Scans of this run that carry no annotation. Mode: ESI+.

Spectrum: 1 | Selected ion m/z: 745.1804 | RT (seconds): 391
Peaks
MZ 117.0555 | ab 2
MZ 186.0982 | ab 2
MZ 194.9799 | ab 2
MZ 389.2425 | ab 1
MZ 409.2604 | ab 1
MZ 438.2772 | ab 2
MZ 447.2932 | ab 1
MZ 467.3041 | ab 1
MZ 505.3341 | ab 2
MZ 525.3451 | ab 1
MZ 583.3922 | ab 1
MZ 725.2344 | ab 2
MZ 725.4852 | ab 2
MZ 745.1799 | ab 100
//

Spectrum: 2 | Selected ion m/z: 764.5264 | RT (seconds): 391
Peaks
MZ 228.9611 | ab 6
MZ 519.2526 | ab 7
MZ 744.8474 | ab 30
MZ 745.1797 | ab 40
MZ 745.5149 | ab 23
MZ 745.8499 | ab 12
MZ 750.7524 | ab 6
MZ 761.5099 | ab 14
MZ 761.7610 | ab 21
MZ 762.0101 | ab 24
MZ 762.2538 | ab 8
MZ 762.5119 | ab 6
MZ 762.7629 | ab 5
MZ 764.5250 | ab 100
//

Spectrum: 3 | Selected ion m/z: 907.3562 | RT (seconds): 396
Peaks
MZ 515.1909 | ab 1
MZ 907.3554 | ab 100
//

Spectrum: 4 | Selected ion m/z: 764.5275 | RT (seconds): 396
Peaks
MZ 467.3021 | ab 3
MZ 685.4330 | ab 5
MZ 744.8450 | ab 33
MZ 745.1802 | ab 37
MZ 745.5161 | ab 21
MZ 745.8493 | ab 12
MZ 746.1821 | ab 8
MZ 750.5073 | ab 3
MZ 761.5120 | ab 14
MZ 761.7606 | ab 18
MZ 762.0150 | ab 18
MZ 762.2614 | ab 17
MZ 762.5262 | ab 5
MZ 764.5247 | ab 100
//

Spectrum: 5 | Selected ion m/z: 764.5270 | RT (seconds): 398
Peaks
MZ 467.3049 | ab 3
MZ 685.4330 | ab 6
MZ 744.8438 | ab 32
MZ 745.1788 | ab 44
MZ 745.5133 | ab 29
MZ 745.8439 | ab 10
MZ 746.1788 | ab 5
MZ 761.5109 | ab 12
MZ 761.7601 | ab 15
MZ 762.0135 | ab 17
MZ 762.2592 | ab 15
MZ 762.5184 | ab 8
MZ 762.7651 | ab 3
MZ 764.5287 | ab 100
//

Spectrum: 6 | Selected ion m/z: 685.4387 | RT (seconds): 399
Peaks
MZ 104.9562 | ab 1
MZ 184.8657 | ab 2
MZ 228.9639 | ab 2
MZ 266.8745 | ab 2
MZ 276.0068 | ab 1
MZ 346.7762 | ab 1
MZ 519.2565 | ab 13
MZ 520.2664 | ab 7
MZ 598.3884 | ab 1
MZ 681.7969 | ab 3
MZ 682.4696 | ab 2
MZ 685.4378 | ab 100
//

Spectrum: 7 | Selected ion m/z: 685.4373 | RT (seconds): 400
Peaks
MZ 184.8638 | ab 5
MZ 186.9726 | ab 2
MZ 228.9609 | ab 2
MZ 242.8301 | ab 1
MZ 266.8739 | ab 2
MZ 346.7747 | ab 3
MZ 519.2569 | ab 13
MZ 520.2596 | ab 7
MZ 615.5881 | ab 1
MZ 681.8164 | ab 2
MZ 682.1462 | ab 1
MZ 682.1995 | ab 1
MZ 682.3289 | ab 1
MZ 685.4381 | ab 100
//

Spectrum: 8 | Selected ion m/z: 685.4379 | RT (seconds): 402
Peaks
MZ 104.9556 | ab 1
MZ 184.8624 | ab 7
MZ 228.9624 | ab 2
MZ 266.8746 | ab 1
MZ 346.7747 | ab 2
MZ 519.2560 | ab 9
MZ 520.2631 | ab 4
MZ 545.4460 | ab 1
MZ 666.2044 | ab 1
MZ 681.4731 | ab 2
MZ 681.8109 | ab 2
MZ 682.1406 | ab 3
MZ 683.4128 | ab 1
MZ 685.4357 | ab 100
//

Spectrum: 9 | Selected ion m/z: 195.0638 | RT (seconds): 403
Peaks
MZ 70.0217 | ab 4
MZ 83.0196 | ab 5
MZ 98.0224 | ab 4
MZ 110.0356 | ab 22
MZ 123.0093 | ab 12
MZ 138.0348 | ab 100
MZ 139.0374 | ab 5
MZ 195.0635 | ab 25
//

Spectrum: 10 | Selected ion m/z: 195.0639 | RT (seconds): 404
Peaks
MZ 98.0230 | ab 5
MZ 110.0355 | ab 25
MZ 123.0108 | ab 9
MZ 138.0353 | ab 100
MZ 139.0376 | ab 6
MZ 141.1097 | ab 4
MZ 195.0639 | ab 26
//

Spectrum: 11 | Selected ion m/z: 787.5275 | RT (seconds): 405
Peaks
MZ 744.8469 | ab 60
MZ 745.1786 | ab 92
MZ 745.5129 | ab 64
MZ 745.8444 | ab 22
MZ 750.7526 | ab 16
MZ 764.1913 | ab 100
MZ 764.5261 | ab 93
MZ 764.8615 | ab 96
MZ 765.2014 | ab 32
MZ 765.5246 | ab 25
MZ 783.8751 | ab 85
MZ 784.2097 | ab 55
MZ 784.5391 | ab 35
MZ 787.5275 | ab 52
//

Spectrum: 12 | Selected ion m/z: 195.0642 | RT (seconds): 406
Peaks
MZ 110.0358 | ab 26
MZ 123.0080 | ab 13
MZ 124.0790 | ab 4
MZ 138.0355 | ab 100
MZ 154.0434 | ab 6
MZ 195.0635 | ab 24
//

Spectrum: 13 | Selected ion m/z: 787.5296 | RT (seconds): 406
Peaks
MZ 744.8436 | ab 50
MZ 745.1838 | ab 54
MZ 745.5182 | ab 40
MZ 745.8440 | ab 15
MZ 750.7507 | ab 22
MZ 763.5193 | ab 19
MZ 764.1894 | ab 87
MZ 764.5261 | ab 100
MZ 764.8614 | ab 61
MZ 765.1979 | ab 26
MZ 783.8743 | ab 60
MZ 784.2092 | ab 51
MZ 784.5445 | ab 20
MZ 787.5308 | ab 53
//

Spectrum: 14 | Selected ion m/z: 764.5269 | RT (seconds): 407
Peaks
MZ 447.2856 | ab 2
MZ 685.4332 | ab 3
MZ 744.8433 | ab 21
MZ 745.1792 | ab 24
MZ 745.5131 | ab 13
MZ 745.8516 | ab 5
MZ 750.7552 | ab 3
MZ 761.5091 | ab 8
MZ 761.7631 | ab 11
MZ 762.0126 | ab 10
MZ 762.2602 | ab 6
MZ 762.5058 | ab 3
MZ 762.7622 | ab 3
MZ 764.5259 | ab 100
//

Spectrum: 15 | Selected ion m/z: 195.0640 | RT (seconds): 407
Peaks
MZ 83.0242 | ab 5
MZ 110.0361 | ab 23
MZ 123.0091 | ab 26
MZ 138.0357 | ab 100
MZ 139.0344 | ab 4
MZ 195.0641 | ab 28
//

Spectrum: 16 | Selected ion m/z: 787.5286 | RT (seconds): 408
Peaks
MZ 744.8441 | ab 48
MZ 745.1811 | ab 71
MZ 745.5149 | ab 48
MZ 745.8500 | ab 25
MZ 763.8566 | ab 18
MZ 764.1918 | ab 100
MZ 764.5267 | ab 98
MZ 764.8613 | ab 70
MZ 765.1977 | ab 31
MZ 783.5374 | ab 18
MZ 783.8755 | ab 90
MZ 784.2086 | ab 75
MZ 784.5474 | ab 30
MZ 787.5306 | ab 38
//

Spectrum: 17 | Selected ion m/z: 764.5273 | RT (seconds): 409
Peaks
MZ 685.4381 | ab 3
MZ 744.8448 | ab 17
MZ 745.1779 | ab 21
MZ 745.5114 | ab 12
MZ 745.8486 | ab 6
MZ 746.1871 | ab 3
MZ 750.4982 | ab 2
MZ 761.5054 | ab 5
MZ 761.7615 | ab 6
MZ 762.0098 | ab 8
MZ 762.2617 | ab 6
MZ 762.5149 | ab 4
MZ 762.7553 | ab 3
MZ 764.5277 | ab 100
//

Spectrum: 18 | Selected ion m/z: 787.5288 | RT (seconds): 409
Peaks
MZ 744.8457 | ab 44
MZ 745.1793 | ab 57
MZ 745.5142 | ab 40
MZ 745.8484 | ab 18
MZ 764.1938 | ab 68
MZ 764.5251 | ab 100
MZ 764.8598 | ab 66
MZ 765.1988 | ab 39
MZ 765.5230 | ab 14
MZ 783.5367 | ab 22
MZ 783.8726 | ab 65
MZ 784.2071 | ab 56
MZ 784.5422 | ab 23
MZ 787.5276 | ab 40
//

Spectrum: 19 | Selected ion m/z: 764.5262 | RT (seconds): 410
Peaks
MZ 117.0562 | ab 2
MZ 685.4396 | ab 4
MZ 744.8439 | ab 14
MZ 745.1793 | ab 15
MZ 745.5155 | ab 12
MZ 745.8502 | ab 6
MZ 746.1888 | ab 2
MZ 751.0062 | ab 3
MZ 761.5120 | ab 5
MZ 761.7623 | ab 7
MZ 762.0125 | ab 8
MZ 762.2626 | ab 5
MZ 762.5131 | ab 4
MZ 764.5283 | ab 100
//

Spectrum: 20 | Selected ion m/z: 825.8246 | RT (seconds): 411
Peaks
MZ 745.1802 | ab 26
MZ 745.5111 | ab 22
MZ 764.1910 | ab 79
MZ 764.5283 | ab 100
MZ 764.8624 | ab 76
MZ 765.1912 | ab 30
MZ 765.5273 | ab 22
MZ 787.2754 | ab 23
MZ 787.5305 | ab 22
MZ 823.5460 | ab 35
MZ 823.7999 | ab 39
MZ 824.0517 | ab 43
MZ 824.3030 | ab 22
MZ 825.8232 | ab 70
//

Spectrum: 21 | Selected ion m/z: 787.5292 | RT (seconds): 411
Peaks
MZ 744.8445 | ab 38
MZ 745.1790 | ab 51
MZ 745.5160 | ab 39
MZ 750.4997 | ab 17
MZ 764.1929 | ab 88
MZ 764.5275 | ab 100
MZ 764.8610 | ab 72
MZ 765.1964 | ab 37
MZ 765.5282 | ab 17
MZ 783.5326 | ab 19
MZ 783.8748 | ab 82
MZ 784.2108 | ab 69
MZ 784.5425 | ab 39
MZ 787.5319 | ab 35
//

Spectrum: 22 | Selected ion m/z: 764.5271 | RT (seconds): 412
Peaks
MZ 467.2984 | ab 2
MZ 685.4340 | ab 4
MZ 725.2372 | ab 2
MZ 744.8436 | ab 16
MZ 745.1802 | ab 16
MZ 745.5145 | ab 10
MZ 745.8484 | ab 4
MZ 750.4996 | ab 2
MZ 761.5144 | ab 4
MZ 761.7628 | ab 6
MZ 762.0089 | ab 6
MZ 762.2576 | ab 4
MZ 762.5107 | ab 3
MZ 764.5266 | ab 100
//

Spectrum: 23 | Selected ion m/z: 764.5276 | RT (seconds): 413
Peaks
MZ 438.2802 | ab 2
MZ 685.4406 | ab 3
MZ 744.8463 | ab 13
MZ 745.1795 | ab 13
MZ 745.5172 | ab 9
MZ 745.8519 | ab 5
MZ 746.1808 | ab 2
MZ 750.5044 | ab 3
MZ 761.5168 | ab 5
MZ 761.7615 | ab 6
MZ 762.0085 | ab 6
MZ 762.2632 | ab 5
MZ 762.5112 | ab 4
MZ 764.5269 | ab 100
//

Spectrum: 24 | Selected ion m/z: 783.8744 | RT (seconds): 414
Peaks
MZ 739.4983 | ab 15
MZ 739.7483 | ab 15
MZ 739.9976 | ab 18
MZ 740.2479 | ab 15
MZ 745.1794 | ab 11
MZ 751.0044 | ab 14
MZ 763.8549 | ab 10
MZ 764.1935 | ab 72
MZ 764.5289 | ab 80
MZ 764.8615 | ab 53
MZ 765.1979 | ab 22
MZ 765.5190 | ab 21
MZ 780.2095 | ab 12
MZ 783.8743 | ab 100
//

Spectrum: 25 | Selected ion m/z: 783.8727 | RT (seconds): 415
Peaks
MZ 739.4972 | ab 11
MZ 739.7469 | ab 9
MZ 739.9971 | ab 12
MZ 740.2466 | ab 8
MZ 751.0059 | ab 8
MZ 751.2542 | ab 7
MZ 763.8538 | ab 7
MZ 764.1921 | ab 63
MZ 764.5283 | ab 56
MZ 764.8651 | ab 43
MZ 765.2017 | ab 21
MZ 765.5278 | ab 12
MZ 780.2037 | ab 8
MZ 783.8736 | ab 100
//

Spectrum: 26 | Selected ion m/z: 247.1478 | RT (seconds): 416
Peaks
MZ 80.9084 | ab 5
MZ 107.0240 | ab 10
MZ 120.0461 | ab 7
MZ 124.0536 | ab 100
MZ 148.0573 | ab 20
MZ 165.0853 | ab 8
MZ 166.9799 | ab 5
MZ 184.8628 | ab 14
//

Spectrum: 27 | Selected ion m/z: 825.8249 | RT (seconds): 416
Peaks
MZ 744.8444 | ab 15
MZ 745.1761 | ab 15
MZ 763.8563 | ab 18
MZ 764.1940 | ab 79
MZ 764.5275 | ab 100
MZ 764.8625 | ab 86
MZ 765.1956 | ab 38
MZ 787.2785 | ab 17
MZ 787.5317 | ab 16
MZ 823.5524 | ab 21
MZ 823.8011 | ab 29
MZ 824.0507 | ab 21
MZ 824.3018 | ab 15
MZ 825.8234 | ab 46
//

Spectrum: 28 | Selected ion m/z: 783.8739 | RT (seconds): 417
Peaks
MZ 739.4958 | ab 9
MZ 739.7460 | ab 13
MZ 740.0013 | ab 13
MZ 750.7526 | ab 11
MZ 751.0018 | ab 8
MZ 763.8546 | ab 7
MZ 764.1933 | ab 58
MZ 764.5253 | ab 76
MZ 764.8635 | ab 42
MZ 765.1926 | ab 21
MZ 765.5222 | ab 19
MZ 780.2005 | ab 10
MZ 780.5247 | ab 9
MZ 783.8748 | ab 100
//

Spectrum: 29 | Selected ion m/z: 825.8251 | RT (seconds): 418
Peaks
MZ 744.8431 | ab 11
MZ 745.1813 | ab 15
MZ 764.1918 | ab 83
MZ 764.5261 | ab 100
MZ 764.8608 | ab 66
MZ 765.1950 | ab 32
MZ 765.5289 | ab 20
MZ 783.5374 | ab 11
MZ 787.2809 | ab 22
MZ 787.5298 | ab 15
MZ 823.5497 | ab 17
MZ 823.8055 | ab 27
MZ 824.0515 | ab 28
MZ 825.8209 | ab 53
//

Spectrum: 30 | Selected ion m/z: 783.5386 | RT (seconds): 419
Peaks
MZ 739.4916 | ab 11
MZ 739.7452 | ab 9
MZ 739.9999 | ab 13
MZ 740.2511 | ab 10
MZ 751.0085 | ab 8
MZ 764.1932 | ab 64
MZ 764.5258 | ab 69
MZ 764.8608 | ab 44
MZ 765.1915 | ab 22
MZ 779.5349 | ab 11
MZ 779.8727 | ab 14
MZ 780.2052 | ab 9
MZ 780.5411 | ab 9
MZ 783.5402 | ab 100
//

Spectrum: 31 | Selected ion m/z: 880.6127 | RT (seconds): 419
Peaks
MZ 744.8511 | ab 6
MZ 764.1911 | ab 14
MZ 764.5319 | ab 23
MZ 764.8625 | ab 11
MZ 765.1958 | ab 9
MZ 776.5156 | ab 8
MZ 812.7877 | ab 6
MZ 838.5714 | ab 8
MZ 838.8128 | ab 9
MZ 840.3402 | ab 9
MZ 840.5774 | ab 9
MZ 857.5916 | ab 9
MZ 877.2654 | ab 8
MZ 880.6135 | ab 100
//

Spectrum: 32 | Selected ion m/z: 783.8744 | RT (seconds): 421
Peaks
MZ 739.4940 | ab 9
MZ 739.7517 | ab 13
MZ 739.9998 | ab 8
MZ 740.2477 | ab 8
MZ 763.8599 | ab 7
MZ 764.1928 | ab 64
MZ 764.5284 | ab 72
MZ 764.8629 | ab 41
MZ 765.0171 | ab 5
MZ 765.1973 | ab 19
MZ 765.2662 | ab 5
MZ 765.5276 | ab 14
MZ 780.2074 | ab 6
MZ 783.8738 | ab 100
//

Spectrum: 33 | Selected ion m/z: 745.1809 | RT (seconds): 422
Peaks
MZ 184.8641 | ab 2
MZ 194.9807 | ab 2
MZ 268.9798 | ab 2
MZ 680.8029 | ab 2
MZ 681.1290 | ab 3
MZ 728.4896 | ab 2
MZ 728.7584 | ab 2
MZ 728.9893 | ab 2
MZ 729.2437 | ab 2
MZ 742.7669 | ab 2
MZ 743.0098 | ab 3
MZ 743.2421 | ab 2
MZ 743.5018 | ab 3
MZ 745.1801 | ab 100
//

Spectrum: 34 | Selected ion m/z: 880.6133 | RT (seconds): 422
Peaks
MZ 764.1977 | ab 19
MZ 764.5313 | ab 27
MZ 764.8542 | ab 9
MZ 765.2006 | ab 6
MZ 838.0620 | ab 10
MZ 838.3068 | ab 9
MZ 838.5585 | ab 9
MZ 838.8187 | ab 7
MZ 840.3293 | ab 10
MZ 840.8312 | ab 6
MZ 857.2489 | ab 6
MZ 876.6024 | ab 10
MZ 877.2644 | ab 7
MZ 880.6122 | ab 100
//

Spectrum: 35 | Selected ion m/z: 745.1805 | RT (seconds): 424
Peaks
MZ 175.1094 | ab 1
MZ 467.3086 | ab 2
MZ 681.8115 | ab 1
MZ 685.4424 | ab 2
MZ 700.4777 | ab 2
MZ 720.1570 | ab 2
MZ 729.2409 | ab 2
MZ 741.9985 | ab 2
MZ 742.5031 | ab 3
MZ 742.7596 | ab 3
MZ 743.0057 | ab 2
MZ 743.2512 | ab 4
MZ 743.5067 | ab 4
MZ 745.1800 | ab 100
//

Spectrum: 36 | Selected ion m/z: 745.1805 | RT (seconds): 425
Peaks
MZ 184.8658 | ab 3
MZ 380.2339 | ab 2
MZ 447.2875 | ab 2
MZ 700.4753 | ab 3
MZ 700.8264 | ab 2
MZ 702.9781 | ab 2
MZ 728.9882 | ab 4
MZ 729.2390 | ab 4
MZ 729.4930 | ab 2
MZ 742.7603 | ab 3
MZ 743.0062 | ab 6
MZ 743.2504 | ab 5
MZ 743.5014 | ab 5
MZ 745.1802 | ab 100
//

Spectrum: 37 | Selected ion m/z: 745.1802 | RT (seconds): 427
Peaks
MZ 380.7384 | ab 3
MZ 700.1412 | ab 4
MZ 700.4769 | ab 3
MZ 700.8156 | ab 4
MZ 703.2245 | ab 3
MZ 725.4993 | ab 3
MZ 728.9902 | ab 4
MZ 742.5103 | ab 3
MZ 742.6960 | ab 4
MZ 742.7557 | ab 3
MZ 742.9986 | ab 4
MZ 743.2538 | ab 8
MZ 743.5063 | ab 8
MZ 745.1799 | ab 100
//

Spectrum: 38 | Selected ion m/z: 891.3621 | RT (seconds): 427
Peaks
MZ 415.1369 | ab 5
MZ 764.1884 | ab 2
MZ 764.5222 | ab 2
MZ 783.5414 | ab 2
MZ 783.8741 | ab 2
MZ 813.0469 | ab 2
MZ 827.5636 | ab 2
MZ 828.2346 | ab 1
MZ 846.9058 | ab 1
MZ 849.0660 | ab 1
MZ 849.3209 | ab 2
MZ 849.5717 | ab 2
MZ 889.6104 | ab 2
MZ 891.3597 | ab 100
//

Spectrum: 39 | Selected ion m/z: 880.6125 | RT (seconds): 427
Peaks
MZ 764.1885 | ab 12
MZ 764.5304 | ab 18
MZ 764.8616 | ab 10
MZ 825.8255 | ab 6
MZ 838.0679 | ab 7
MZ 838.3173 | ab 11
MZ 838.5697 | ab 9
MZ 838.8168 | ab 8
MZ 840.3376 | ab 7
MZ 840.5832 | ab 11
MZ 876.9283 | ab 9
MZ 877.2733 | ab 6
MZ 878.5862 | ab 5
MZ 880.6143 | ab 100
//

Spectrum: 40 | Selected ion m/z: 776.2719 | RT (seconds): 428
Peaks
MZ 728.4903 | ab 12
MZ 728.7405 | ab 12
MZ 739.7443 | ab 18
MZ 739.9991 | ab 16
MZ 745.1779 | ab 38
MZ 745.5125 | ab 20
MZ 745.8497 | ab 12
MZ 754.5076 | ab 12
MZ 772.7651 | ab 16
MZ 773.5262 | ab 44
MZ 773.8586 | ab 74
MZ 774.1962 | ab 43
MZ 774.5281 | ab 26
MZ 776.2726 | ab 100
//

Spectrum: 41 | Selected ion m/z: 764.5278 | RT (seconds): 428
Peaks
MZ 389.2434 | ab 1
MZ 409.2595 | ab 1
MZ 438.2830 | ab 1
MZ 467.3028 | ab 1
MZ 685.4435 | ab 2
MZ 744.8506 | ab 1
MZ 745.1729 | ab 2
MZ 745.5164 | ab 1
MZ 761.2627 | ab 2
MZ 761.5164 | ab 1
MZ 761.7639 | ab 1
MZ 762.0141 | ab 1
MZ 762.2618 | ab 1
MZ 764.5270 | ab 100
//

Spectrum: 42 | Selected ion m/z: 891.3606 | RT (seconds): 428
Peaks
MZ 415.1372 | ab 7
MZ 499.1982 | ab 2
MZ 764.1888 | ab 1
MZ 764.5278 | ab 2
MZ 764.8566 | ab 1
MZ 784.2173 | ab 1
MZ 826.0771 | ab 1
MZ 847.2610 | ab 1
MZ 847.5900 | ab 1
MZ 849.0654 | ab 1
MZ 849.3251 | ab 2
MZ 888.3751 | ab 1
MZ 889.6080 | ab 1
MZ 891.3602 | ab 100
//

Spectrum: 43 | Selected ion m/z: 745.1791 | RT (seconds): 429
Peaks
MZ 184.8633 | ab 5
MZ 700.1541 | ab 4
MZ 720.1677 | ab 4
MZ 728.4822 | ab 5
MZ 728.9928 | ab 4
MZ 729.4938 | ab 3
MZ 742.0007 | ab 4
MZ 742.3602 | ab 3
MZ 742.5131 | ab 4
MZ 742.7509 | ab 6
MZ 743.0071 | ab 5
MZ 743.2476 | ab 9
MZ 743.4998 | ab 5
MZ 745.1780 | ab 100
//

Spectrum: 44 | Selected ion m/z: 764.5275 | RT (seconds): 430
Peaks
MZ 186.0980 | ab 1
MZ 438.2798 | ab 1
MZ 496.3232 | ab 1
MZ 685.4400 | ab 2
MZ 686.4443 | ab 1
MZ 744.8451 | ab 1
MZ 745.1794 | ab 2
MZ 745.5115 | ab 1
MZ 761.2646 | ab 1
MZ 761.5179 | ab 1
MZ 761.7596 | ab 2
MZ 762.0143 | ab 1
MZ 762.2647 | ab 1
MZ 764.5268 | ab 100
//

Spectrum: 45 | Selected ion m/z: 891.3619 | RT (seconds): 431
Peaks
MZ 415.1351 | ab 6
MZ 764.1904 | ab 4
MZ 764.5257 | ab 3
MZ 783.8836 | ab 2
MZ 784.2001 | ab 2
MZ 801.7883 | ab 1
MZ 802.0487 | ab 1
MZ 827.9077 | ab 1
MZ 846.9124 | ab 3
MZ 847.5760 | ab 1
MZ 849.5757 | ab 3
MZ 866.6010 | ab 1
MZ 889.5955 | ab 2
MZ 891.3593 | ab 100
//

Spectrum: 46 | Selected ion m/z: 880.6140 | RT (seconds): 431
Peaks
MZ 764.1920 | ab 16
MZ 764.5271 | ab 30
MZ 764.8663 | ab 18
MZ 765.1987 | ab 8
MZ 826.0685 | ab 6
MZ 838.0565 | ab 7
MZ 838.3108 | ab 14
MZ 838.5661 | ab 12
MZ 838.8140 | ab 11
MZ 840.0881 | ab 6
MZ 840.5834 | ab 14
MZ 877.2753 | ab 7
MZ 878.1016 | ab 6
MZ 880.6121 | ab 100
//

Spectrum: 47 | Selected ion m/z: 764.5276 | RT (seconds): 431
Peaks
MZ 117.0568 | ab 1
MZ 380.2384 | ab 1
MZ 409.2594 | ab 1
MZ 438.2805 | ab 1
MZ 525.3486 | ab 1
MZ 685.4367 | ab 2
MZ 700.8129 | ab 1
MZ 744.8437 | ab 1
MZ 750.7575 | ab 1
MZ 761.2689 | ab 1
MZ 761.5134 | ab 1
MZ 761.7626 | ab 1
MZ 762.0018 | ab 1
MZ 764.5272 | ab 100
//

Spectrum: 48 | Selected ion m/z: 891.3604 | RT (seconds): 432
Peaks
MZ 415.1338 | ab 8
MZ 764.1997 | ab 5
MZ 764.5255 | ab 9
MZ 783.5333 | ab 5
MZ 783.8752 | ab 5
MZ 784.2034 | ab 5
MZ 801.7878 | ab 4
MZ 802.0376 | ab 5
MZ 825.5771 | ab 6
MZ 842.5739 | ab 4
MZ 846.9146 | ab 5
MZ 849.3181 | ab 9
MZ 849.5659 | ab 6
MZ 891.3609 | ab 100
//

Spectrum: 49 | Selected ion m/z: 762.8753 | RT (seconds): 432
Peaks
MZ 409.2594 | ab 43
MZ 438.2782 | ab 56
MZ 496.3275 | ab 48
MZ 496.8259 | ab 39
MZ 505.3306 | ab 37
MZ 583.3931 | ab 40
MZ 685.4344 | ab 100
MZ 700.4861 | ab 62
MZ 714.2276 | ab 39
MZ 728.7399 | ab 39
MZ 739.7432 | ab 38
MZ 744.8374 | ab 57
MZ 761.0222 | ab 68
MZ 761.2632 | ab 64
//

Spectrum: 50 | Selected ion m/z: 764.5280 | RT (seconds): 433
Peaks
MZ 117.0577 | ab 1
MZ 389.2438 | ab 1
MZ 409.2545 | ab 1
MZ 438.2818 | ab 1
MZ 467.3006 | ab 1
MZ 685.4362 | ab 3
MZ 686.4479 | ab 1
MZ 700.4873 | ab 1
MZ 745.1811 | ab 1
MZ 761.2657 | ab 1
MZ 761.5130 | ab 1
MZ 761.7632 | ab 1
MZ 762.0179 | ab 1
MZ 764.5270 | ab 100
//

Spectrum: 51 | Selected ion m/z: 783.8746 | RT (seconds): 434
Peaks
MZ 739.5004 | ab 4
MZ 739.7500 | ab 6
MZ 739.9987 | ab 5
MZ 764.1931 | ab 48
MZ 764.5284 | ab 49
MZ 764.8622 | ab 33
MZ 765.0158 | ab 3
MZ 765.1974 | ab 13
MZ 765.2643 | ab 5
MZ 765.5236 | ab 11
MZ 780.2765 | ab 4
MZ 781.1911 | ab 10
MZ 782.1932 | ab 10
MZ 783.8756 | ab 100
//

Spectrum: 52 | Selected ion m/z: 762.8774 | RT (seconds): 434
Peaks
MZ 117.0577 | ab 39
MZ 380.2315 | ab 38
MZ 409.2576 | ab 47
MZ 467.3041 | ab 36
MZ 467.8057 | ab 45
MZ 685.4387 | ab 100
MZ 700.4781 | ab 56
MZ 700.8138 | ab 45
MZ 737.5059 | ab 36
MZ 739.5025 | ab 39
MZ 739.7515 | ab 38
MZ 739.9957 | ab 43
MZ 761.0091 | ab 41
MZ 761.2711 | ab 55
//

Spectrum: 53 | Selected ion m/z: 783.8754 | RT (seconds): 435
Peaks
MZ 739.4986 | ab 4
MZ 739.7432 | ab 4
MZ 739.9983 | ab 3
MZ 740.2469 | ab 3
MZ 764.1932 | ab 43
MZ 764.5276 | ab 52
MZ 764.8643 | ab 29
MZ 765.0176 | ab 4
MZ 765.1940 | ab 12
MZ 765.2610 | ab 7
MZ 765.5233 | ab 11
MZ 781.1946 | ab 8
MZ 782.1941 | ab 8
MZ 783.8767 | ab 100
//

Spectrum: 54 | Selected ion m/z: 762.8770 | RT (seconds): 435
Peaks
MZ 186.0965 | ab 34
MZ 409.2594 | ab 39
MZ 447.2833 | ab 32
MZ 467.3040 | ab 45
MZ 496.3250 | ab 37
MZ 685.4390 | ab 100
MZ 700.4781 | ab 44
MZ 700.8147 | ab 38
MZ 739.5002 | ab 32
MZ 740.0000 | ab 34
MZ 743.4977 | ab 39
MZ 759.5184 | ab 33
MZ 761.0118 | ab 33
MZ 761.2737 | ab 63
//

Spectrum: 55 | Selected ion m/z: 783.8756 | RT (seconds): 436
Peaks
MZ 739.4963 | ab 4
MZ 739.7498 | ab 7
MZ 739.9989 | ab 5
MZ 764.1950 | ab 43
MZ 764.5270 | ab 38
MZ 764.8618 | ab 26
MZ 765.0138 | ab 4
MZ 765.1968 | ab 13
MZ 765.2642 | ab 4
MZ 765.5255 | ab 8
MZ 780.2722 | ab 4
MZ 781.1916 | ab 5
MZ 782.1909 | ab 4
MZ 783.8761 | ab 100
//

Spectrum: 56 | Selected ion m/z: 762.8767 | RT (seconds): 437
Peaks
MZ 175.1060 | ab 34
MZ 389.2403 | ab 33
MZ 409.2577 | ab 35
MZ 447.2870 | ab 32
MZ 467.3016 | ab 34
MZ 621.4211 | ab 31
MZ 685.4348 | ab 100
MZ 700.1479 | ab 45
MZ 700.4763 | ab 64
MZ 700.8156 | ab 31
MZ 739.7526 | ab 37
MZ 745.1857 | ab 33
MZ 759.8553 | ab 32
MZ 761.2693 | ab 97
//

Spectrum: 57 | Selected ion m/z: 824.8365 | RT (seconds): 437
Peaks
MZ 764.1938 | ab 62
MZ 764.5272 | ab 100
MZ 764.8609 | ab 66
MZ 765.1960 | ab 37
MZ 765.5285 | ab 18
MZ 765.8635 | ab 5
MZ 776.0206 | ab 4
MZ 776.2727 | ab 5
MZ 776.5218 | ab 4
MZ 776.7757 | ab 4
MZ 779.7706 | ab 4
MZ 783.5460 | ab 6
MZ 783.8748 | ab 5
MZ 798.8851 | ab 4
//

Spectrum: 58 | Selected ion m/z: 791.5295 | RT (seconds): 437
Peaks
MZ 750.7571 | ab 8
MZ 754.2527 | ab 8
MZ 764.1902 | ab 75
MZ 764.5261 | ab 100
MZ 764.8625 | ab 79
MZ 765.1959 | ab 71
MZ 765.5319 | ab 34
MZ 765.8626 | ab 11
MZ 776.0218 | ab 6
MZ 776.2800 | ab 6
MZ 776.5287 | ab 8
MZ 788.0357 | ab 6
MZ 788.5117 | ab 6
MZ 791.5312 | ab 10
//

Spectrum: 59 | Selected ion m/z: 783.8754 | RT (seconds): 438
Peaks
MZ 739.4990 | ab 4
MZ 739.7452 | ab 6
MZ 740.2515 | ab 4
MZ 764.1926 | ab 43
MZ 764.5271 | ab 43
MZ 764.8618 | ab 26
MZ 765.0177 | ab 4
MZ 765.1952 | ab 18
MZ 765.5244 | ab 10
MZ 765.7650 | ab 3
MZ 780.0287 | ab 3
MZ 780.2750 | ab 4
MZ 780.5276 | ab 4
MZ 783.8753 | ab 100
//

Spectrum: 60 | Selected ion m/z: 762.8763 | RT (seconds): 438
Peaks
MZ 389.2422 | ab 33
MZ 447.2891 | ab 30
MZ 467.3034 | ab 29
MZ 496.3281 | ab 40
MZ 525.3470 | ab 26
MZ 685.4354 | ab 100
MZ 700.1454 | ab 52
MZ 700.4773 | ab 48
MZ 739.4944 | ab 27
MZ 739.9999 | ab 29
MZ 743.4902 | ab 26
MZ 759.5201 | ab 27
MZ 761.0206 | ab 38
MZ 761.2698 | ab 78
//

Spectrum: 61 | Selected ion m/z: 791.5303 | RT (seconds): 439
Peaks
MZ 750.5078 | ab 5
MZ 751.0036 | ab 7
MZ 754.2560 | ab 5
MZ 764.1926 | ab 69
MZ 764.5278 | ab 100
MZ 764.8611 | ab 81
MZ 765.1968 | ab 58
MZ 765.5298 | ab 27
MZ 765.8648 | ab 10
MZ 776.0217 | ab 6
MZ 776.2683 | ab 8
MZ 776.5176 | ab 5
MZ 788.0269 | ab 7
MZ 788.5272 | ab 6
//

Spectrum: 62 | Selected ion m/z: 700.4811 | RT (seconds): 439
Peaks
MZ 184.8619 | ab 7
MZ 228.9638 | ab 4
MZ 244.9342 | ab 3
MZ 254.9693 | ab 5
MZ 266.8721 | ab 5
MZ 268.9827 | ab 4
MZ 520.2608 | ab 4
MZ 680.4598 | ab 4
MZ 680.7265 | ab 7
MZ 680.9711 | ab 7
MZ 681.2119 | ab 5
MZ 681.4695 | ab 4
MZ 698.4829 | ab 6
MZ 700.4787 | ab 100
//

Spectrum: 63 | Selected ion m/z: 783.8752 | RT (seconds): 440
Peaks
MZ 739.7452 | ab 5
MZ 740.0001 | ab 5
MZ 740.2483 | ab 3
MZ 764.1929 | ab 37
MZ 764.5278 | ab 46
MZ 764.8599 | ab 27
MZ 765.0147 | ab 4
MZ 765.1967 | ab 15
MZ 765.2656 | ab 5
MZ 765.5272 | ab 10
MZ 765.7728 | ab 3
MZ 780.2786 | ab 4
MZ 780.5166 | ab 4
MZ 783.8762 | ab 100
//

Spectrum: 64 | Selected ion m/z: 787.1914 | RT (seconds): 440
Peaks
MZ 764.1935 | ab 47
MZ 764.5264 | ab 55
MZ 764.8617 | ab 33
MZ 765.1959 | ab 19
MZ 765.2650 | ab 3
MZ 765.5292 | ab 8
MZ 765.8666 | ab 3
MZ 783.2053 | ab 4
MZ 783.5397 | ab 72
MZ 783.8744 | ab 100
MZ 784.2089 | ab 80
MZ 784.5454 | ab 37
MZ 784.8779 | ab 17
MZ 785.2108 | ab 6
//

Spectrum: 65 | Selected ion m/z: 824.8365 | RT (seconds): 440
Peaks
MZ 764.1929 | ab 77
MZ 764.5284 | ab 100
MZ 764.8627 | ab 75
MZ 765.1959 | ab 38
MZ 765.5300 | ab 15
MZ 765.8620 | ab 7
MZ 776.2730 | ab 5
MZ 776.5253 | ab 5
MZ 779.7813 | ab 3
MZ 783.5441 | ab 7
MZ 783.8818 | ab 6
MZ 784.2132 | ab 4
MZ 798.8859 | ab 4
MZ 803.2186 | ab 3
//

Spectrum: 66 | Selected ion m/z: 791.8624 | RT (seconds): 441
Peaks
MZ 750.7590 | ab 9
MZ 754.0157 | ab 7
MZ 754.2607 | ab 7
MZ 754.7556 | ab 5
MZ 764.1923 | ab 100
MZ 764.5261 | ab 100
MZ 764.8618 | ab 67
MZ 765.1957 | ab 52
MZ 765.5312 | ab 39
MZ 765.8645 | ab 10
MZ 776.2734 | ab 8
MZ 776.5200 | ab 9
MZ 788.5268 | ab 10
MZ 788.8714 | ab 8
//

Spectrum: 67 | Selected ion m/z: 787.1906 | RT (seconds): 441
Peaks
MZ 764.1928 | ab 37
MZ 764.5278 | ab 39
MZ 764.8619 | ab 31
MZ 765.1959 | ab 13
MZ 765.5256 | ab 7
MZ 783.2053 | ab 4
MZ 783.5407 | ab 64
MZ 783.8753 | ab 100
MZ 784.2099 | ab 66
MZ 784.5435 | ab 35
MZ 784.8782 | ab 17
MZ 785.2120 | ab 4
//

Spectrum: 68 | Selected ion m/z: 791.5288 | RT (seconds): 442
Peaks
MZ 751.0067 | ab 8
MZ 754.2568 | ab 6
MZ 754.5063 | ab 7
MZ 764.1926 | ab 73
MZ 764.5276 | ab 100
MZ 764.8621 | ab 98
MZ 765.1957 | ab 99
MZ 765.5283 | ab 45
MZ 765.8651 | ab 17
MZ 776.2719 | ab 7
MZ 776.5221 | ab 10
MZ 787.7782 | ab 6
MZ 788.5350 | ab 7
MZ 791.5352 | ab 8
//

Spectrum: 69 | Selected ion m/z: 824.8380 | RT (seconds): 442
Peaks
MZ 764.1921 | ab 73
MZ 764.5285 | ab 100
MZ 764.8618 | ab 77
MZ 765.1960 | ab 41
MZ 765.5293 | ab 17
MZ 765.8651 | ab 4
MZ 776.2664 | ab 4
MZ 776.5248 | ab 5
MZ 779.5230 | ab 4
MZ 780.0277 | ab 4
MZ 783.5407 | ab 8
MZ 783.8739 | ab 6
MZ 798.5490 | ab 5
MZ 803.2196 | ab 3
//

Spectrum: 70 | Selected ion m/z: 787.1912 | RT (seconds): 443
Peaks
MZ 764.1923 | ab 33
MZ 764.5275 | ab 38
MZ 764.8620 | ab 26
MZ 765.1979 | ab 11
MZ 765.5261 | ab 7
MZ 783.2040 | ab 3
MZ 783.5402 | ab 67
MZ 783.8750 | ab 100
MZ 784.2090 | ab 69
MZ 784.5460 | ab 37
MZ 784.8770 | ab 14
MZ 785.2121 | ab 6
//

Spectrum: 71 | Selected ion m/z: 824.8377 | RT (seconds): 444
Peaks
MZ 685.4349 | ab 5
MZ 764.1926 | ab 86
MZ 764.5275 | ab 100
MZ 764.8628 | ab 78
MZ 765.1970 | ab 40
MZ 765.5294 | ab 22
MZ 765.8656 | ab 7
MZ 779.7780 | ab 5
MZ 780.0249 | ab 6
MZ 783.5402 | ab 7
MZ 783.8719 | ab 7
MZ 798.5524 | ab 6
MZ 798.8857 | ab 5
MZ 803.2199 | ab 4
//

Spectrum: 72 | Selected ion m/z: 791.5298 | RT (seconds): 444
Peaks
MZ 743.7512 | ab 7
MZ 754.2575 | ab 7
MZ 754.5108 | ab 6
MZ 764.1921 | ab 80
MZ 764.5263 | ab 100
MZ 764.8619 | ab 92
MZ 765.1969 | ab 75
MZ 765.5330 | ab 37
MZ 765.8636 | ab 9
MZ 776.2773 | ab 8
MZ 776.5230 | ab 6
MZ 788.0352 | ab 6
MZ 788.5345 | ab 7
MZ 791.5345 | ab 17
//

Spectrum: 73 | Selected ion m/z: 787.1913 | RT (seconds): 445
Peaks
MZ 764.1922 | ab 31
MZ 764.5284 | ab 36
MZ 764.8616 | ab 20
MZ 765.1958 | ab 11
MZ 765.5284 | ab 5
MZ 783.2024 | ab 5
MZ 783.5394 | ab 70
MZ 783.8745 | ab 100
MZ 784.2092 | ab 78
MZ 784.5442 | ab 37
MZ 784.8792 | ab 15
MZ 785.2089 | ab 6
//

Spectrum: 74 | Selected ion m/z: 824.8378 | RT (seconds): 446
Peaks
MZ 764.1941 | ab 79
MZ 764.5283 | ab 100
MZ 764.8615 | ab 80
MZ 765.0148 | ab 5
MZ 765.1962 | ab 43
MZ 765.5270 | ab 19
MZ 765.8680 | ab 7
MZ 776.2701 | ab 5
MZ 783.5428 | ab 9
MZ 783.8745 | ab 10
MZ 798.5515 | ab 7
MZ 798.8815 | ab 6
MZ 802.8921 | ab 5
MZ 803.2221 | ab 6
//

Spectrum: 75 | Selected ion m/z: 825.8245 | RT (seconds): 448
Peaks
MZ 764.1934 | ab 73
MZ 764.5259 | ab 100
MZ 764.8616 | ab 73
MZ 765.1959 | ab 31
MZ 765.5280 | ab 16
MZ 779.7767 | ab 5
MZ 780.2763 | ab 5
MZ 783.5394 | ab 14
MZ 783.8760 | ab 12
MZ 784.2090 | ab 6
MZ 802.8870 | ab 9
MZ 803.2249 | ab 9
MZ 803.5562 | ab 6
MZ 825.8223 | ab 46
//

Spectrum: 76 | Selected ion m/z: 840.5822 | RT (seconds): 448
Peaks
MZ 764.1913 | ab 15
MZ 764.5255 | ab 18
MZ 764.8632 | ab 13
MZ 783.5400 | ab 100
MZ 783.8751 | ab 100
MZ 784.2095 | ab 64
MZ 784.5442 | ab 35
MZ 784.8763 | ab 16
MZ 801.7886 | ab 14
MZ 802.0404 | ab 15
MZ 825.8194 | ab 15
MZ 826.0715 | ab 14
MZ 838.3136 | ab 14
MZ 840.5812 | ab 29
//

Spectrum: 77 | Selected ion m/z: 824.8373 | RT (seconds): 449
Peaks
MZ 764.1912 | ab 68
MZ 764.5262 | ab 100
MZ 764.8621 | ab 73
MZ 765.1965 | ab 39
MZ 765.5258 | ab 15
MZ 779.7740 | ab 6
MZ 783.5396 | ab 11
MZ 783.8737 | ab 9
MZ 784.2057 | ab 7
MZ 790.7803 | ab 6
MZ 798.5476 | ab 7
MZ 802.8879 | ab 9
MZ 803.2210 | ab 14
MZ 803.5531 | ab 6
//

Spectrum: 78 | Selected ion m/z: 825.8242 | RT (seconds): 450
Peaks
MZ 764.1925 | ab 70
MZ 764.5267 | ab 100
MZ 764.8615 | ab 78
MZ 765.1966 | ab 32
MZ 765.5317 | ab 17
MZ 780.0292 | ab 8
MZ 783.5403 | ab 17
MZ 783.8731 | ab 17
MZ 784.2029 | ab 11
MZ 791.0341 | ab 9
MZ 802.5456 | ab 7
MZ 802.8881 | ab 8
MZ 803.2216 | ab 14
MZ 825.8217 | ab 49
//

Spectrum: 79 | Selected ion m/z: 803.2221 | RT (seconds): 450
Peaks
MZ 764.1898 | ab 8
MZ 764.5261 | ab 14
MZ 765.0090 | ab 8
MZ 765.2626 | ab 10
MZ 765.5226 | ab 10
MZ 766.0180 | ab 7
MZ 783.2057 | ab 11
MZ 783.5394 | ab 63
MZ 783.8739 | ab 81
MZ 784.2071 | ab 41
MZ 784.5449 | ab 17
MZ 799.5516 | ab 10
MZ 801.5404 | ab 22
MZ 803.2219 | ab 100
//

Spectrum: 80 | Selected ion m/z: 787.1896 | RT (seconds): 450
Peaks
MZ 764.1929 | ab 17
MZ 764.5279 | ab 19
MZ 764.8632 | ab 13
MZ 765.1963 | ab 6
MZ 765.5289 | ab 4
MZ 783.2025 | ab 3
MZ 783.5402 | ab 63
MZ 783.8746 | ab 100
MZ 784.2084 | ab 66
MZ 784.5435 | ab 34
MZ 784.8778 | ab 16
MZ 785.2142 | ab 5
MZ 785.5433 | ab 3
//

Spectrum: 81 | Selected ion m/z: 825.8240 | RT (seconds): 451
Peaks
MZ 764.1914 | ab 64
MZ 764.5264 | ab 100
MZ 764.8604 | ab 64
MZ 765.1966 | ab 29
MZ 765.5295 | ab 15
MZ 779.7723 | ab 6
MZ 780.0270 | ab 7
MZ 783.5446 | ab 13
MZ 783.8730 | ab 16
MZ 784.2112 | ab 11
MZ 802.8899 | ab 11
MZ 803.2251 | ab 13
MZ 803.5581 | ab 11
MZ 825.8232 | ab 52
//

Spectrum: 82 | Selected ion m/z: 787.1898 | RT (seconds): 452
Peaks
MZ 764.1919 | ab 14
MZ 764.5271 | ab 17
MZ 764.8617 | ab 12
MZ 765.1945 | ab 6
MZ 765.5258 | ab 4
MZ 783.2025 | ab 4
MZ 783.5390 | ab 66
MZ 783.8746 | ab 100
MZ 784.2087 | ab 72
MZ 784.5423 | ab 36
MZ 784.8779 | ab 16
MZ 785.2117 | ab 5
//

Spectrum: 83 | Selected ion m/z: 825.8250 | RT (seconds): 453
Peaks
MZ 764.1931 | ab 73
MZ 764.5297 | ab 100
MZ 764.8618 | ab 66
MZ 765.1956 | ab 27
MZ 765.5255 | ab 15
MZ 779.7741 | ab 14
MZ 783.5403 | ab 20
MZ 783.8750 | ab 24
MZ 784.2112 | ab 17
MZ 791.0379 | ab 10
MZ 802.8890 | ab 13
MZ 803.2266 | ab 19
MZ 803.5578 | ab 12
MZ 825.8248 | ab 65
//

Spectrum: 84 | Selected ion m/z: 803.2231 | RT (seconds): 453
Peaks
MZ 754.5045 | ab 13
MZ 765.0176 | ab 7
MZ 765.2659 | ab 10
MZ 765.5175 | ab 8
MZ 783.2054 | ab 7
MZ 783.5403 | ab 57
MZ 783.8760 | ab 75
MZ 784.2087 | ab 39
MZ 784.5415 | ab 19
MZ 784.8748 | ab 8
MZ 799.2214 | ab 6
MZ 799.5522 | ab 7
MZ 801.5420 | ab 20
MZ 803.2230 | ab 100
//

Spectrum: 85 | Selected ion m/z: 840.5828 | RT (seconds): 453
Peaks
MZ 764.5271 | ab 13
MZ 782.8702 | ab 12
MZ 783.2026 | ab 14
MZ 783.5408 | ab 84
MZ 783.8756 | ab 100
MZ 784.2095 | ab 81
MZ 784.5436 | ab 34
MZ 784.8786 | ab 12
MZ 825.8216 | ab 11
MZ 826.0738 | ab 13
MZ 826.3254 | ab 12
MZ 838.0650 | ab 10
MZ 838.5634 | ab 12
MZ 840.5838 | ab 24
//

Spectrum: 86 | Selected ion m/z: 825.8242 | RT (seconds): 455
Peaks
MZ 764.1926 | ab 81
MZ 764.5266 | ab 100
MZ 764.8613 | ab 82
MZ 765.1950 | ab 31
MZ 765.5306 | ab 17
MZ 779.7742 | ab 12
MZ 780.2794 | ab 12
MZ 783.5403 | ab 29
MZ 783.8720 | ab 26
MZ 784.2073 | ab 14
MZ 802.8905 | ab 24
MZ 803.2233 | ab 35
MZ 803.5555 | ab 22
MZ 825.8234 | ab 84
//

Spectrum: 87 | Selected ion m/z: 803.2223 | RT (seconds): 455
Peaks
MZ 754.7617 | ab 7
MZ 765.0135 | ab 7
MZ 765.2666 | ab 9
MZ 765.5167 | ab 7
MZ 765.7633 | ab 6
MZ 783.2031 | ab 6
MZ 783.5399 | ab 56
MZ 783.8753 | ab 63
MZ 784.2088 | ab 42
MZ 784.5482 | ab 19
MZ 784.8732 | ab 10
MZ 799.5491 | ab 13
MZ 801.5410 | ab 14
MZ 803.2228 | ab 100
//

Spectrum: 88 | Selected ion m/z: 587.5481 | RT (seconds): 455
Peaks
MZ 104.9560 | ab 5
MZ 172.9521 | ab 2
MZ 175.0085 | ab 1
MZ 176.0391 | ab 3
MZ 184.8657 | ab 5
MZ 186.9714 | ab 5
MZ 196.9670 | ab 1
MZ 254.9622 | ab 1
MZ 266.8745 | ab 1
MZ 268.9817 | ab 1
MZ 519.2571 | ab 14
MZ 520.2639 | ab 3
MZ 585.5222 | ab 1
MZ 587.5472 | ab 100
//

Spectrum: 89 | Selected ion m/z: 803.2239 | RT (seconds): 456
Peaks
MZ 754.2545 | ab 4
MZ 754.5073 | ab 6
MZ 782.8725 | ab 5
MZ 783.1982 | ab 7
MZ 783.5403 | ab 53
MZ 783.8745 | ab 54
MZ 784.2115 | ab 34
MZ 784.5468 | ab 17
MZ 784.8806 | ab 9
MZ 790.7734 | ab 4
MZ 799.2195 | ab 5
MZ 799.5511 | ab 7
MZ 801.5402 | ab 13
MZ 803.2216 | ab 100
//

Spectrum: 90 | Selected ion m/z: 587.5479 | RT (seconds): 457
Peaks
MZ 104.9557 | ab 6
MZ 123.0845 | ab 1
MZ 160.9879 | ab 1
MZ 172.9530 | ab 3
MZ 176.0382 | ab 1
MZ 184.8647 | ab 5
MZ 186.9715 | ab 2
MZ 254.9613 | ab 2
MZ 262.8513 | ab 1
MZ 514.4551 | ab 1
MZ 519.2571 | ab 16
MZ 520.2555 | ab 4
MZ 565.9064 | ab 1
MZ 587.5471 | ab 100
//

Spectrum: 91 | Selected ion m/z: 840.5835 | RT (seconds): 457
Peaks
MZ 782.8642 | ab 9
MZ 783.2042 | ab 8
MZ 783.5417 | ab 81
MZ 783.8732 | ab 100
MZ 784.2096 | ab 77
MZ 784.5434 | ab 34
MZ 784.8760 | ab 15
MZ 785.2134 | ab 6
MZ 825.8210 | ab 11
MZ 826.0742 | ab 15
MZ 837.0821 | ab 7
MZ 838.3161 | ab 7
MZ 838.5623 | ab 8
MZ 840.5845 | ab 24
//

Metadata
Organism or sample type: Paenibacillus
Acquired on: impact HD
Preparation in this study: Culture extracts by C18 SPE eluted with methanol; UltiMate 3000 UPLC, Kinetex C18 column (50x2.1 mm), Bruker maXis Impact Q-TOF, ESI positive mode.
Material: bacterial culture extract
Medium: Nutrient Broth
Time: 96 h
Title: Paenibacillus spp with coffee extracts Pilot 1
